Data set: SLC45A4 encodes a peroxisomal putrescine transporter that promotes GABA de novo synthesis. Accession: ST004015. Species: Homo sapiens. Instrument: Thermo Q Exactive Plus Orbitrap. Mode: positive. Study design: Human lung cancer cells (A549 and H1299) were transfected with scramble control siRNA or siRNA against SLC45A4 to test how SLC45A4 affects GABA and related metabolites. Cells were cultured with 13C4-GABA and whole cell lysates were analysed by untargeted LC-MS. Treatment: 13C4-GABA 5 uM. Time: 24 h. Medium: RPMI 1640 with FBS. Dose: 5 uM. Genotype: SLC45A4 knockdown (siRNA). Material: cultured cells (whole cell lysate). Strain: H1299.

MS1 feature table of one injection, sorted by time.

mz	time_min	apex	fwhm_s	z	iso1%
78.956	6.80	7.4e4	16	-	-
501.028	6.80	7.3e4	5	-	-
326.001	6.80	7.0e4	4	-	-
343.039	6.80	6.3e4	4	-	-
180.067	6.81	1.9e5	6	-	-
302.040	6.81	1.6e5	5	-	-
254.086	6.81	1.5e5	6	-	-
225.997	6.81	1.3e5	26	-	-
445.058	6.81	1.1e5	5	-	-
141.045	6.81	1.0e5	7	-	-
566.999	6.81	8.9e4	4	-	-
501.101	6.81	8.5e4	5	-	-
484.996	6.81	8.0e4	6	-	-
260.030	6.81	7.5e4	6	-	-
332.183	6.81	3.6e4	3	-	-
363.055	6.81	2.5e5	10	1	19
419.098	6.81	2.2e5	5	-	-
207.027	6.81	1.9e5	13	-	-
410.990	6.81	1.9e5	5	-	-
377.088	6.81	1.0e5	6	-	-
237.994	6.81	9.7e4	5	-	-
250.070	6.81	9.4e4	4	-	-
174.082	6.81	7.7e4	12	-	-
462.039	6.81	7.1e4	7	-	-
235.993	6.81	6.2e4	7	-	-
338.107	6.81	5.8e4	7	-	-
256.014	6.81	5.8e4	4	-	-
292.081	6.81	5.2e4	3	-	-
249.008	6.81	4.0e4	2	-	-
219.031	6.82	1.0e5	6	-	-
421.077	6.82	8.5e4	6	-	-
283.050	6.82	7.7e4	11	-	-
589.041	6.82	5.9e4	5	-	-
587.062	6.82	5.1e4	2	-	-
315.177	6.82	5.1e4	17	-	-
253.080	6.82	4.3e4	4	-	-
178.027	6.82	3.9e4	3	-	-
306.167	6.82	3.8e4	1	-	-
337.022	6.82	2.2e5	13	-	-
216.022	6.82	2.0e5	6	-	-
